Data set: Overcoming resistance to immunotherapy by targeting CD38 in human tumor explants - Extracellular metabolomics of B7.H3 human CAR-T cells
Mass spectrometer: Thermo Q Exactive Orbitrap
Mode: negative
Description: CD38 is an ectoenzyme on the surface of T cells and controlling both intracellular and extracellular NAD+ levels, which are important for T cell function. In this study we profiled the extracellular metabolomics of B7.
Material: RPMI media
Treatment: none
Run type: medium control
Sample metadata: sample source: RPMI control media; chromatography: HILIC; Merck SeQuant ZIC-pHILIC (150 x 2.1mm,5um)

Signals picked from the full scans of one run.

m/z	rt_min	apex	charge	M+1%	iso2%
200.104	8.11	6.0e5	-	-	-
284.030	8.11	3.9e5	-	-	-
121.040	8.11	3.4e5	-	-	-
216.051	8.11	2.7e5	-	-	-
204.014	8.11	2.6e5	-	-	-
153.067	8.13	1.4e6	-	-	-
95.980	8.13	1.3e6	-	-	-
255.062	8.13	1.1e6	-	-	-
295.079	8.13	1.1e6	-	-	-
123.056	8.13	1.0e6	-	-	-
358.046	8.13	4.9e5	-	-	-
164.056	8.13	4.7e5	-	-	-
171.001	8.13	4.5e5	-	-	-
99.045	8.13	4.4e5	-	-	-
146.082	8.13	4.1e5	-	-	-
273.092	8.13	3.3e5	-	-	-
404.063	8.13	2.8e5	-	-	-
102.056	8.15	2.3e6	-	-	-
360.062	8.15	9.1e5	-	-	-
97.029	8.15	6.3e5	-	-	-
406.079	8.15	4.8e5	-	-	-
180.015	8.17	3.7e5	-	-	-
343.088	8.19	6.0e5	-	-	-
539.122	8.19	4.9e5	-	-	-
189.004	8.19	4.8e5	-	-	-
91.022	8.19	4.5e5	-	-	-
321.063	8.19	2.8e5	-	-	-
190.072	8.21	1.1e6	-	-	-
478.137	8.21	8.3e5	1	20	-
290.033	8.21	5.5e5	-	-	-
336.074	8.21	4.9e5	-	-	-
319.067	8.21	4.7e5	-	-	-
417.010	8.21	4.0e5	-	-	-
447.061	8.21	3.9e5	-	-	-
172.001	8.21	3.8e5	-	-	-
408.028	8.21	3.6e5	-	-	-
294.009	8.21	3.0e5	-	-	-
375.056	8.21	2.9e5	-	-	-
204.999	8.21	2.8e5	-	-	-
154.014	8.21	2.7e5	-	-	-
364.001	8.21	2.6e5	-	-	-
331.047	8.22	2.8e6	1	13	-
409.025	8.22	1.7e6	1	16	-
243.050	8.22	1.2e6	-	-	-
313.020	8.22	7.3e5	-	-	-
309.021	8.22	6.5e5	-	-	-
116.983	8.22	5.5e5	-	-	-
487.002	8.22	4.0e5	-	-	-
455.047	8.22	3.6e5	-	-	-
372.971	8.22	3.6e5	-	-	-
533.024	8.22	3.1e5	-	-	-
407.083	8.22	2.7e5	-	-	-
362.053	8.24	1.2e6	-	-	-
326.091	8.24	7.4e5	-	-	-
330.052	8.24	6.9e5	-	-	-
247.093	8.24	5.7e5	-	-	-
362.986	8.26	6.6e5	-	-	-
344.976	8.26	5.8e5	-	-	-
462.105	8.26	5.5e5	-	-	-
389.072	8.26	5.1e5	-	-	-
370.061	8.26	4.7e5	-	-	-
433.079	8.26	3.3e5	-	-	-
200.067	8.28	7.2e5	-	-	-
368.124	8.28	7.1e5	-	-	-
320.062	8.28	6.1e5	-	-	-
334.058	8.28	5.1e5	-	-	-
173.082	8.28	4.4e5	-	-	-
230.067	8.28	4.0e5	-	-	-
272.077	8.28	3.6e5	-	-	-
344.031	8.28	3.3e5	-	-	-
132.030	8.28	2.9e5	-	-	-
220.028	8.28	2.7e5	-	-	-
273.061	8.28	2.5e5	-	-	-
200.056	8.30	2.5e6	1	9	-
345.027	8.30	1.1e6	-	-	-
454.120	8.30	7.2e5	-	-	-
166.034	8.30	4.4e5	-	-	-
348.080	8.30	3.9e5	-	-	-
377.063	8.30	2.8e5	-	-	-
186.020	8.30	2.6e5	-	-	-
363.074	8.32	7.8e5	-	-	-
380.100	8.32	6.2e5	-	-	-
480.153	8.32	5.4e5	-	-	-
165.019	8.32	4.8e5	-	-	-
580.258	8.32	4.3e5	-	-	-
179.018	8.32	4.0e5	-	-	-
372.115	8.32	4.0e5	-	-	-
451.126	8.32	3.4e5	-	-	-
376.050	8.32	3.1e5	-	-	-
494.119	8.32	2.6e5	-	-	-
97.004	8.32	2.6e5	-	-	-
370.140	8.34	1.5e6	-	-	-
245.114	8.34	1.4e6	1	12	-
381.084	8.34	1.2e6	-	-	-
495.116	8.34	9.6e5	1	22	-
114.031	8.34	7.3e5	-	-	-
346.117	8.34	5.3e5	-	-	-
170.052	8.34	3.9e5	-	-	-
345.104	8.36	6.5e5	-	-	-
370.014	8.36	4.3e5	-	-	-
515.159	8.36	2.6e5	-	-	-
309.099	8.36	2.6e5	-	-	-
133.014	8.38	1.6e6	-	-	-
76.970	8.38	1.6e6	-	-	-
363.022	8.38	9.7e5	-	-	-
128.983	8.38	5.6e5	-	-	-
372.012	8.38	5.2e5	-	-	-
294.082	8.38	5.0e5	-	-	-
269.961	8.38	3.7e5	-	-	-
254.881	8.38	3.6e5	-	-	-
391.116	8.38	3.0e5	-	-	-
270.945	8.40	2.7e6	1	9	100
163.061	8.40	8.1e5	-	-	-
140.919	8.40	7.1e5	-	-	-
380.088	8.40	4.3e5	-	-	-
271.959	8.40	4.1e5	-	-	-
475.110	8.40	3.4e5	-	-	-
364.972	8.40	3.3e5	-	-	-
201.040	8.42	2.5e6	1	10	-
96.969	8.42	2.3e6	-	-	-
284.049	8.42	1.2e6	-	-	-
207.068	8.42	1.1e6	-	-	-
239.030	8.42	5.5e5	-	-	-
280.977	8.42	5.3e5	-	-	-
282.975	8.42	5.3e5	-	-	-
226.938	8.42	5.2e5	-	-	-
288.992	8.42	4.5e5	-	-	-
224.940	8.42	4.5e5	-	-	-
366.969	8.42	3.9e5	-	-	-
290.990	8.42	3.7e5	-	-	-
373.069	8.42	3.6e5	-	-	-
345.074	8.42	3.5e5	-	-	-
206.071	8.42	2.7e5	-	-	-
212.056	8.44	2.5e6	1	12	-
142.917	8.44	7.1e5	-	-	-
122.072	8.44	4.6e5	-	-	-
185.056	8.44	4.2e5	-	-	-
222.764	8.44	4.1e5	-	-	-
176.817	8.44	3.7e5	-	-	-
365.084	8.44	3.4e5	-	-	-
214.996	8.44	3.3e5	-	-	-
351.037	8.44	2.7e5	-	-	-
304.680	8.44	2.7e5	-	-	-
354.109	8.46	2.2e6	-	-	-
144.030	8.46	6.1e5	-	-	-
258.945	8.46	4.3e5	-	-	-
319.078	8.46	4.0e5	-	-	-
257.125	8.46	3.2e5	-	-	-
208.985	8.47	3.6e5	-	-	-
195.811	8.49	2.7e6	-	-	-
134.894	8.49	2.5e6	-	-	-
269.014	8.49	2.3e6	-	-	-
214.956	8.49	1.9e6	-	-	-
199.805	8.49	1.9e6	-	-	-
136.891	8.49	8.2e5	-	-	-
268.017	8.49	6.1e5	-	-	-
246.964	8.49	5.6e5	-	-	-
178.815	8.49	5.6e5	-	-	-
331.078	8.49	5.5e5	-	-	-
266.001	8.49	5.0e5	-	-	-
201.802	8.49	4.7e5	-	-	-
291.083	8.49	2.7e5	-	-	-
216.954	8.51	2.0e6	-	-	-
160.842	8.51	2.0e6	-	-	-
162.839	8.51	1.8e6	-	-	-
174.012	8.51	1.4e6	1	18	-
192.988	8.51	1.2e6	-	-	-
238.007	8.51	1.1e6	-	-	-
351.055	8.51	1.1e6	-	-	-
277.037	8.51	7.2e5	-	-	-
244.966	8.51	5.3e5	-	-	-
164.836	8.51	5.2e5	-	-	-
222.999	8.51	5.0e5	-	-	-
254.078	8.51	4.6e5	-	-	-
316.981	8.51	4.5e5	-	-	-
194.996	8.51	4.1e5	-	-	-
299.062	8.53	2.6e6	1	15	-
341.018	8.53	2.1e6	-	-	-
271.066	8.53	2.0e6	-	-	-
313.023	8.53	1.8e6	-	-	-
161.026	8.53	1.2e6	-	-	-
321.044	8.53	9.0e5	-	-	-
317.032	8.53	7.1e5	-	-	-
301.077	8.53	6.3e5	-	-	-
242.950	8.53	6.2e5	-	-	-
343.033	8.53	6.0e5	-	-	-
244.948	8.53	5.9e5	-	-	-
371.028	8.53	5.4e5	-	-	-
172.072	8.53	4.6e5	-	-	-
101.004	8.53	4.5e5	-	-	-
331.087	8.53	3.6e5	-	-	-
349.038	8.55	1.8e6	-	-	-
220.983	8.55	1.1e6	-	-	-
163.034	8.55	7.7e5	-	-	-
369.013	8.55	6.5e5	-	-	-
132.868	8.55	5.8e5	-	-	-
222.980	8.55	4.1e5	-	-	-
163.081	8.55	3.7e5	-	-	-
262.061	8.57	2.6e6	1	17	49
135.023	8.57	1.2e6	-	-	-
247.026	8.57	9.3e5	-	-	-
325.058	8.57	6.4e5	-	-	-
304.048	8.57	4.9e5	-	-	-
91.739	8.57	3.4e5	-	-	-
203.036	8.59	1.7e6	-	-	-
266.998	8.59	1.5e6	-	-	-
386.090	8.59	1.4e6	-	-	-
233.047	8.59	8.2e5	-	-	-
414.085	8.59	7.5e5	-	-	-
489.830	8.59	5.3e5	-	-	-
76.763	8.59	4.5e5	-	-	-
363.074	8.59	4.0e5	-	-	-
343.088	8.61	2.5e6	-	-	-
315.093	8.61	2.2e6	-	-	-
293.068	8.61	1.6e6	-	-	-
202.035	8.61	1.4e6	-	-	-
447.061	8.61	1.2e6	-	-	-
185.009	8.61	1.0e6	-	-	-
189.021	8.61	9.1e5	-	-	-
497.112	8.61	8.9e5	-	-	-
449.074	8.61	8.6e5	-	-	-
477.068	8.61	8.3e5	-	-	-
503.141	8.61	7.9e5	-	-	-
419.066	8.61	6.9e5	-	-	-
494.101	8.61	6.2e5	-	-	-
105.008	8.61	5.6e5	-	-	-
247.063	8.61	4.5e5	-	-	-
72.993	8.61	3.5e5	-	-	-
189.040	8.63	2.5e6	-	-	-
369.120	8.63	1.6e6	-	-	-
245.043	8.63	1.3e6	-	-	-
495.096	8.63	1.2e6	-	-	-
539.122	8.63	1.1e6	-	-	-
218.051	8.63	9.0e5	-	-	-
511.128	8.63	8.4e5	-	-	-
145.061	8.63	8.1e5	-	-	-
213.051	8.63	7.6e5	-	-	-
246.057	8.63	5.7e5	-	-	-
96.922	8.63	5.2e5	-	-	-
230.066	8.63	5.1e5	-	-	-
331.067	8.63	5.0e5	-	-	-
455.047	8.63	4.6e5	-	-	-
263.040	8.63	4.5e5	-	-	-
83.025	8.63	2.7e5	-	-	-
247.045	8.65	7.9e5	-	-	-
262.056	8.65	7.8e5	-	-	-
449.029	8.65	6.7e5	-	-	-
447.031	8.65	5.6e5	-	-	-
227.067	8.65	5.3e5	-	-	-
216.050	8.65	5.2e5	-	-	-
245.029	8.65	3.9e5	-	-	-
245.077	8.67	2.2e6	-	-	-
318.010	8.67	2.0e6	-	-	-
279.072	8.67	1.2e6	-	-	-
471.079	8.67	1.1e6	-	-	-
261.072	8.67	1.0e6	-	-	-
176.071	8.67	8.4e5	-	-	-
156.030	8.67	7.4e5	-	-	-
172.958	8.67	3.2e5	-	-	-
94.925	8.68	2.4e6	-	-	-
130.889	8.68	1.7e6	-	-	-
88.004	8.68	1.5e6	-	-	-
128.029	8.68	1.2e6	-	-	-
282.033	8.68	1.0e6	-	-	-
507.055	8.68	1.0e6	-	-	-
292.103	8.68	7.2e5	-	-	-
217.082	8.68	6.3e5	-	-	-
220.053	8.68	6.1e5	-	-	-
247.009	8.68	5.4e5	-	-	-
554.158	8.68	5.2e5	-	-	-
108.902	8.68	4.0e5	-	-	-
257.030	8.68	3.8e5	-	-	-
95.014	8.68	3.7e5	-	-	-
140.035	8.68	3.3e5	-	-	-
169.061	8.68	2.9e5	-	-	-
189.051	8.70	2.5e6	-	-	-
320.062	8.70	1.4e6	-	-	-
269.087	8.70	1.0e6	-	-	-
162.049	8.70	5.5e5	-	-	-
404.084	8.70	4.8e5	-	-	-
228.064	8.72	1.3e6	-	-	-
145.061	8.72	1.1e6	-	-	-
230.061	8.72	3.8e5	-	-	-
102.028	8.72	3.6e5	-	-	-
326.064	8.74	1.7e6	-	-	-
273.072	8.74	6.6e5	-	-	-
216.045	8.74	6.3e5	-	-	-
114.028	8.74	4.1e5	-	-	-
128.030	8.76	2.1e6	-	-	-
208.934	8.76	1.5e6	-	-	-
116.035	8.76	9.5e5	-	-	-
160.025	8.76	8.3e5	-	-	-
132.886	8.76	7.6e5	-	-	-
291.035	8.76	7.2e5	-	-	-
133.050	8.76	6.3e5	-	-	-
395.096	8.76	6.1e5	-	-	-
122.024	8.76	4.2e5	-	-	-
196.985	8.78	1.8e6	-	-	-
142.051	8.78	1.5e6	-	-	-
332.067	8.78	1.2e6	-	-	-
222.991	8.78	1.1e6	-	-	-
128.042	8.78	1.0e6	-	-	-
199.049	8.78	4.7e5	-	-	-
262.064	8.78	4.6e5	-	-	-
215.017	8.80	2.9e6	-	-	-
285.025	8.80	1.7e6	-	-	-
215.052	8.80	1.4e6	-	-	-
361.007	8.80	1.2e6	-	-	-
275.053	8.80	1.2e6	-	-	-
210.932	8.80	8.6e5	-	-	-
170.045	8.80	6.4e5	-	-	-
157.008	8.80	6.4e5	-	-	-
88.004	8.82	2.8e6	-	-	-
112.999	8.82	2.2e6	-	-	-
134.046	8.82	1.3e6	-	-	-
151.026	8.82	1.2e6	-	-	-
233.043	8.82	1.1e6	-	-	-
218.103	8.82	9.0e5	-	-	-
198.982	8.82	8.1e5	-	-	-
323.037	8.82	5.9e5	-	-	-
214.012	8.82	5.6e5	-	-	-
126.019	8.82	4.3e5	-	-	-
145.009	8.84	2.5e6	-	-	-
215.068	8.84	1.4e6	-	-	-
291.072	8.84	1.3e6	-	-	-
534.552	8.84	1.1e6	-	-	-
280.049	8.84	9.8e5	-	-	-
138.019	8.84	6.9e5	-	-	-
110.072	8.84	6.8e5	-	-	-
206.031	8.84	6.1e5	-	-	-
208.061	8.84	5.7e5	-	-	-
144.995	8.84	4.0e5	-	-	-
187.024	8.86	2.0e6	-	-	-
215.056	8.86	1.6e6	-	-	-
176.042	8.86	1.4e6	-	-	-
178.051	8.86	1.3e6	-	-	-
154.998	8.86	1.2e6	-	-	-
102.019	8.86	1.0e6	-	-	-
234.062	8.86	9.4e5	-	-	-
241.029	8.86	8.6e5	-	-	-
144.066	8.86	8.2e5	-	-	-
114.019	8.86	7.8e5	-	-	-
128.010	8.86	6.3e5	-	-	-
152.035	8.86	4.8e5	-	-	-
128.052	8.86	4.7e5	-	-	-
157.014	8.86	4.1e5	-	-	-
192.066	8.88	2.7e6	-	-	-
142.998	8.88	2.5e6	-	-	-
174.045	8.88	1.8e6	-	-	-
275.040	8.88	1.3e6	-	-	-
293.051	8.88	1.1e6	-	-	-
112.015	8.88	1.0e6	-	-	-
857.352	8.88	9.9e5	2	146	-
137.035	8.88	9.5e5	-	-	-
391.032	8.88	9.4e5	-	-	-
153.030	8.88	7.9e5	-	-	-
190.039	8.88	7.8e5	-	-	-
123.061	8.90	2.3e6	-	-	-
183.006	8.90	1.9e6	-	-	-
128.030	8.90	1.9e6	-	-	-
439.148	8.90	1.8e6	-	-	-
228.993	8.90	1.7e6	-	-	-
70.946	8.90	1.7e6	-	-	-
217.015	8.90	1.5e6	-	-	-
155.059	8.90	1.5e6	-	-	-
231.051	8.90	1.3e6	-	-	-
534.217	8.90	1.2e6	-	-	-
74.025	8.90	1.1e6	-	-	-
166.038	8.90	9.8e5	-	-	-
158.046	8.90	9.0e5	-	-	-
74.940	8.90	8.5e5	-	-	-
237.061	8.90	8.2e5	-	-	-
755.977	8.90	7.8e5	-	-	-
130.957	8.90	7.2e5	-	-	-
217.114	8.90	6.5e5	-	-	-
153.019	8.90	6.0e5	-	-	-
243.026	8.90	5.7e5	-	-	-
306.100	8.90	5.3e5	-	-	-
162.070	8.90	4.4e5	-	-	-
91.739	8.90	4.3e5	-	-	-
292.072	8.91	2.2e6	-	-	-
72.943	8.91	2.0e6	-	-	-
237.124	8.91	1.2e6	-	-	-
212.021	8.91	1.2e6	-	-	-
146.046	8.91	9.1e5	-	-	-
88.988	8.91	8.1e5	-	-	-
154.027	8.91	6.0e5	-	-	-
165.019	8.91	3.9e5	-	-	-
214.949	8.93	2.2e6	-	-	-
176.056	8.93	1.9e6	-	-	-
801.834	8.93	1.9e6	2	109	-
305.051	8.93	1.6e6	-	-	-
263.097	8.93	1.1e6	-	-	-
216.945	8.93	8.4e5	-	-	-
294.069	8.93	6.5e5	-	-	-
208.985	8.93	6.3e5	-	-	-
294.083	8.95	2.4e6	-	-	-
82.954	8.95	2.3e6	-	-	-
403.082	8.95	1.9e6	-	-	-
367.069	8.95	1.7e6	-	-	-
